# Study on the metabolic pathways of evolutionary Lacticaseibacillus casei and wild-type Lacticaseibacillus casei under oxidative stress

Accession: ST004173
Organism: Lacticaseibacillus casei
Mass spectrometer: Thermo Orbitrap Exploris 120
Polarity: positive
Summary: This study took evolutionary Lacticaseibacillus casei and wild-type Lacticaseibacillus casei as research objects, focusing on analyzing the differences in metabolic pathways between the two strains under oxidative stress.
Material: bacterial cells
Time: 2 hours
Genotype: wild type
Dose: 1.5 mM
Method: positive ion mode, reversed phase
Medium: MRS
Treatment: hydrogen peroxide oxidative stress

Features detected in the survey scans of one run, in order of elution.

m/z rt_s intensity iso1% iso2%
748.3623 209 2.7e6 - -
245.1860 209 8.2e6 12 -
774.3950 209 9.7e6 77 -
525.2855 209 8.5e6 71 -
360.1920 209 3.8e6 19 19
350.2071 209 3.5e6 31 -
332.1954 209 2.6e6 44 -
366.2022 209 2.1e6 - -
495.8026 209 2.0e6 58 -
408.2495 209 1.9e6 - -
358.2437 210 1.4e7 15 -
341.2171 210 5.9e6 16 -
386.2749 210 4.7e6 19 -
468.2458 210 3.5e6 21 -
284.1859 210 2.5e6 37 -
169.0761 210 2.4e6 - -
748.8646 210 2.0e6 - -
423.7266 210 1.9e6 53 -
636.2706 210 5.3e6 37 -
116.0706 210 4.5e6 - -
352.1869 210 2.8e6 - -
535.7957 210 2.2e6 59 -
723.3315 210 4.2e6 46 -
537.8130 210 2.9e6 46 -
504.2823 210 2.0e6 - -
369.7053 210 3.2e6 41 -
372.1767 211 6.2e6 14 -
302.1501 211 5.6e6 22 -
446.2596 211 2.8e6 - -
470.2969 211 2.6e6 23 -
484.3131 211 2.5e6 25 -
397.2083 211 1.2e7 24 -
330.2388 211 1.1e7 - -
322.1763 211 8.9e6 17 -
536.3279 211 5.8e6 25 -
442.2650 211 5.7e6 28 -
860.4156 211 3.8e6 56 22
339.2026 211 3.1e6 34 -
430.7112 211 2.9e6 52 -
336.1919 211 2.7e6 17 -
632.3143 211 1.2e7 34 -
462.2910 211 4.9e6 23 -
676.3305 211 3.5e6 40 -
582.8226 211 3.5e6 60 -
324.1976 211 2.3e6 47 -
387.2610 211 2.2e6 - -
596.6477 211 1.9e6 98 -
328.1868 211 1.9e6 - -
764.4308 211 1.4e7 40 12
894.4685 211 1.2e7 98 -
373.2447 211 4.0e6 - -
620.3493 211 3.2e6 32 -
425.2393 211 3.1e6 18 -
302.1825 211 2.8e6 - -
382.7189 211 2.6e6 44 -
635.3406 212 1.0e7 42 -
359.2291 212 6.4e6 15 -
550.2513 212 2.9e6 - -
360.2130 212 9.6e6 19 -
342.2387 212 4.2e6 20 -
332.8717 212 3.9e6 35 -
553.2985 212 3.8e6 - -
417.2133 212 3.8e6 28 -
497.2362 212 3.5e6 - -
380.1816 212 2.1e6 - -
654.3829 212 1.9e6 52 -
628.3666 212 5.8e6 36 -
261.6573 212 3.2e6 35 -
330.1737 213 1.1e7 30 -
638.8308 213 8.7e6 72 -
698.3598 213 4.7e6 77 -
633.8202 213 3.7e6 89 -
659.3404 213 8.0e6 37 -
886.4708 213 1.2e7 101 -
430.3010 213 6.5e6 27 -
346.2337 213 5.6e6 19 -
580.3539 213 4.6e6 30 -
545.7986 213 2.5e6 - -
407.2256 213 2.2e6 - -
591.3152 213 2.2e6 71 -
377.2290 213 2.1e6 53 -
362.2233 213 2.0e6 - -
491.2500 213 1.2e7 27 6
344.2545 213 3.9e6 18 -
485.2599 213 2.8e6 34 -
821.3860 213 2.7e6 46 -
490.2867 213 2.3e6 - -
411.1970 213 2.1e6 53 -
472.2765 214 1.1e7 25 -
219.1128 214 6.6e6 13 -
209.1284 214 3.0e6 - -
664.3755 214 3.0e6 39 -
160.0968 214 2.6e6 - -
433.2446 214 1.4e7 25 -
768.3890 214 9.7e6 101 -
592.7828 214 2.7e6 65 -
277.1547 214 2.6e6 - -
475.2398 214 2.0e6 - -
114.0914 214 1.9e6 - -
374.2286 214 1.3e7 16 -
486.2910 214 1.1e7 21 -
541.2624 214 4.7e6 29 -
776.3456 214 3.1e6 43 -
393.2125 214 3.1e6 25 -
437.2391 214 2.5e6 - -
325.6789 214 2.2e6 27 -
675.3564 214 2.0e6 - -
416.2283 214 1.9e6 - -
294.6788 214 1.9e6 - -
231.1703 215 8.2e6 12 -
469.2645 215 5.6e6 21 -
773.9159 215 5.1e6 87 -
440.2505 215 2.2e6 - -
669.8490 215 1.3e7 64 -
657.2518 215 1.2e7 41 10
686.4001 215 2.2e6 - -
419.2286 215 4.0e6 - -
482.2975 215 3.0e6 - -
321.1267 215 2.3e6 - -
773.3842 215 2.1e6 - -
527.3204 215 2.1e6 - -
686.8656 215 1.9e6 83 -
183.0916 215 7.3e6 11 -
83.0604 215 3.6e6 - -
624.3800 215 3.3e6 32 -
493.2295 215 2.5e6 - -
652.2650 216 2.1e6 39 -
708.4016 216 1.9e6 50 -
451.2516 216 3.2e6 26 -
732.3932 216 1.1e7 38 10
366.7001 216 9.6e6 40 -
474.3274 216 8.7e6 23 -
838.4459 216 7.0e6 48 12
480.2454 216 5.0e6 - -
534.3127 216 2.1e6 - -
636.3144 216 2.0e6 84 -
372.2206 216 1.9e6 36 -
585.2884 217 3.7e6 36 -
490.2662 217 3.5e6 - -
340.1868 217 5.2e6 18 -
338.2132 217 3.6e6 41 -
301.1293 217 2.6e6 - -
300.6255 217 2.1e6 - -
70.1503 217 2.0e6 - -
530.3178 217 1.4e7 23 5
513.2906 217 9.9e6 - -
72.0424 217 9.2e6 - -
393.2247 217 6.3e6 - -
364.2233 217 4.7e6 - -
738.4039 217 4.4e6 34 -
72.1540 217 3.3e6 - -
605.2935 217 2.3e6 - -
558.3492 217 2.0e6 - -
572.2882 217 5.1e6 63 -
413.2384 217 3.5e6 - -
342.6360 217 2.4e6 36 -
425.2392 217 2.1e6 - -
669.3092 217 2.1e6 34 -
70.1507 218 5.3e6 - -
483.2869 218 3.9e6 53 -
324.6937 218 3.3e6 37 -
343.1398 218 2.3e6 39 -
463.1826 218 2.2e6 - -
160.0969 218 1.0e7 13 -
668.4064 218 2.2e6 37 -
435.2513 218 7.4e6 47 -
114.0914 218 4.4e6 - -
886.5228 218 2.8e6 48 -
443.7646 218 2.3e6 - -
357.2147 218 6.9e6 43 -
174.1125 218 3.0e6 - -
366.2025 218 2.8e6 - -
617.3326 218 2.5e6 53 -
76.9333 218 2.1e6 - -
296.1831 219 1.4e7 40 -
518.3538 219 9.5e6 27 -
495.2782 219 4.3e6 - -
603.3145 219 3.9e6 34 -
629.3148 219 3.9e6 36 -
885.4633 219 3.2e6 107 -
323.1424 219 2.7e6 - -
408.2131 219 2.1e6 - -
75.0423 219 3.3e6 - -
568.7656 219 3.1e6 - -
620.2928 219 2.5e6 44 -
524.3448 219 2.4e6 30 -
324.1430 219 2.2e6 - -
322.6387 219 1.9e6 - -
76.9344 219 1.1e7 - -
621.3354 219 1.1e7 57 -
753.4242 219 8.8e6 18 -
77.0459 219 3.4e6 - -
930.5484 219 2.9e6 44 -
413.2760 219 2.7e6 32 -
350.2075 219 2.6e6 - -
415.7111 219 2.2e6 31 -
360.7225 219 2.1e6 - -
557.3171 220 1.2e7 29 -
355.2202 220 1.1e7 34 -
336.1920 220 9.3e6 21 -
465.7780 220 5.9e6 53 -
349.1847 220 4.8e6 43 -
659.3407 220 4.5e6 35 -
357.6980 220 4.2e6 38 -
365.1530 220 2.8e6 44 -
364.6492 220 2.6e6 - -
602.3753 220 2.5e6 - -
232.1180 220 2.4e6 - -
366.1538 220 2.4e6 38 -
209.1285 220 2.4e6 - -
579.2995 220 2.1e6 39 -
474.7931 220 2.0e6 58 -
501.2690 220 2.0e6 61 -
72.4901 220 3.8e6 - -
618.2603 220 2.9e6 - -
330.1739 220 1.9e6 - -
752.9228 220 1.2e7 34 -
394.1976 220 5.9e6 20 -
70.5984 220 3.4e6 - -
487.7909 220 9.8e6 50 -
329.1873 220 5.3e6 33 -
72.6019 220 4.1e6 - -
877.4654 220 3.9e6 96 -
337.7005 220 3.6e6 - -
601.3146 220 2.8e6 66 -
974.5746 220 2.5e6 61 -
81.8258 220 2.5e6 - -
553.2814 220 2.3e6 84 -
451.7349 221 4.6e6 53 -
902.4631 221 3.2e6 54 -
335.2226 221 2.6e6 50 -
72.4905 221 1.4e7 - -
460.7345 221 4.1e6 54 -
433.2445 221 3.9e6 25 -
453.3439 221 3.6e6 21 -
741.3886 221 1.3e7 33 10
764.4656 221 1.3e7 41 12
562.3800 221 8.6e6 35 -
81.8262 221 7.1e6 - -
496.3041 221 6.9e6 52 -
391.2491 221 6.6e6 39 -
382.7357 221 6.3e6 32 -
539.3032 221 3.8e6 - -
388.1669 221 2.9e6 - -
79.9344 221 2.4e6 - -
81.9377 221 2.4e6 - -
673.3414 221 2.2e6 43 -
518.3180 222 1.4e7 57 -
371.1977 222 7.7e6 25 -
77.3813 222 2.9e6 - -
387.1661 222 2.7e6 40 -
386.6624 222 2.4e6 - -
623.3256 222 2.3e6 - -
646.4017 222 2.1e6 38 -
601.3433 222 1.4e7 31 -
689.4349 222 3.5e6 - -
715.3873 222 2.3e6 48 -
86.0965 222 2.3e6 - -
520.7952 222 2.2e6 62 -
174.1125 222 7.8e6 - -
342.2024 222 2.5e6 - -
368.1691 222 2.1e6 - -
505.3024 222 1.4e7 32 7
359.7135 222 1.0e7 - -
77.3823 222 9.4e6 - -
362.7382 222 8.9e6 40 -
351.2002 222 8.2e6 40 -
376.1868 222 6.5e6 35 -
371.2513 222 3.4e6 29 -
439.2917 222 3.3e6 - -
77.4938 222 3.0e6 - -
367.1681 222 2.6e6 - -
75.4905 222 2.6e6 - -
717.3663 222 1.9e6 40 -
413.2622 223 1.3e7 43 -
751.3666 223 1.2e7 46 13
376.2232 223 1.0e7 - -
785.4144 223 8.1e6 36 11
404.7488 223 7.4e6 43 -
442.2590 223 3.8e6 42 -
385.2672 223 3.3e6 37 -
441.3076 223 3.3e6 - -
557.8178 223 3.2e6 - -
408.6757 223 2.0e6 - -
401.7241 223 1.2e7 43 -
808.4918 223 8.7e6 49 12
606.4061 223 8.5e6 28 -
393.2110 223 7.6e6 41 -
86.7181 223 4.2e6 - -
535.3041 223 4.1e6 61 -
358.2702 223 3.8e6 19 -
631.8195 223 3.3e6 69 -
374.1710 223 3.0e6 - -
409.1787 223 2.6e6 - -
690.4312 223 2.2e6 - -
410.1798 223 2.1e6 - -
383.2465 223 5.4e6 30 -
378.2379 223 4.8e6 - -
583.3300 223 4.7e6 - -
316.1293 223 4.0e6 - -
542.8080 223 3.8e6 46 -
489.7846 223 3.0e6 - -
460.3119 223 2.9e6 - -
667.3514 223 2.4e6 - -
534.2948 223 2.1e6 59 -
639.2410 223 1.9e6 - -
687.3332 224 1.2e7 86 -
645.3695 224 1.4e7 28 7
381.7267 224 1.0e7 - -
464.2726 224 6.6e6 57 -
579.3304 224 4.3e6 75 -
407.2805 224 3.4e6 38 -
314.1787 224 3.2e6 51 -
568.2988 224 2.9e6 46 -
573.2777 224 2.8e6 53 -
571.7730 224 2.6e6 96 -
472.7854 224 2.5e6 - -
323.1883 224 2.3e6 - -
243.1128 224 2.0e6 - -
390.1825 224 1.9e6 - -
435.2756 224 1.3e7 59 -
384.7514 224 1.1e7 36 -
745.4199 224 9.1e6 40 -
423.7375 224 9.0e6 43 -
373.2134 224 8.0e6 52 -
82.2742 224 4.9e6 - -
556.3078 224 3.8e6 51 -
84.2680 224 2.1e6 - -
395.7433 224 2.0e6 - -
426.7619 224 8.5e6 37 -
852.5183 224 6.6e6 36 -
564.8213 224 6.4e6 53 -
829.4411 224 4.8e6 43 -
814.4562 224 2.6e6 - -
495.2998 224 2.6e6 - -
449.2912 224 2.5e6 - -
91.6099 224 2.4e6 - -
627.3516 225 9.2e6 31 -
415.2237 225 9.0e6 32 -
407.7314 225 8.3e6 56 -
650.4329 225 6.9e6 33 -
204.1230 225 3.9e6 - -
692.3504 225 2.7e6 40 -
593.7859 225 2.5e6 112 -
734.4549 225 1.9e6 - -
486.2854 225 1.1e7 40 -
406.7644 225 1.1e7 32 -
345.2015 225 9.1e6 42 -
403.7398 225 8.8e6 - -
586.8348 225 8.8e6 54 -
689.3959 225 8.5e6 39 -
395.2264 225 5.6e6 48 -
578.3213 225 5.6e6 50 -
494.7987 225 4.1e6 32 -
245.1860 225 4.1e6 - -
318.6733 225 3.7e6 34 -
429.2932 225 3.6e6 - -
595.2899 225 3.3e6 - -
129.0910 225 2.1e6 - -
445.7503 225 1.1e7 46 -
448.7756 225 8.0e6 29 -
496.2771 225 3.8e6 35 -
353.7147 225 3.1e6 - -
471.3040 225 1.9e6 - -
767.4640 226 1.4e7 26 -
851.4850 226 1.0e7 30 -
812.5225 226 8.6e6 51 -
789.4467 226 5.8e6 40 -
437.2372 226 5.6e6 42 -
616.3021 226 3.8e6 54 -
896.5436 226 3.8e6 56 -
615.7995 226 2.9e6 - -
873.4663 226 2.9e6 56 -
601.8447 226 2.6e6 - -
87.1659 226 2.6e6 - -
166.0863 226 2.2e6 - -
608.8474 226 1.0e7 66 -
194.0812 226 9.1e6 - -
600.3335 226 7.5e6 48 -
623.3560 226 4.7e6 71 -
617.3032 226 3.6e6 64 -
504.3379 226 3.0e6 - -
653.3392 226 2.4e6 - -
649.4020 226 1.3e7 - -
513.2874 226 1.2e7 65 -
325.2040 226 1.1e7 38 -
525.3253 226 4.5e6 70 -
333.7172 226 3.9e6 - -
265.0972 226 3.7e6 - -
645.8701 226 3.0e6 - -
857.5520 226 2.2e6 - -
209.1285 226 2.0e6 - -
750.4489 227 1.3e7 44 -
425.7529 227 8.3e6 - -
516.8119 227 7.9e6 47 -
428.7777 227 7.8e6 38 -
733.4220 227 5.7e6 - -
694.4593 227 5.3e6 29 -
417.2393 227 4.1e6 41 -
671.3831 227 3.3e6 - -
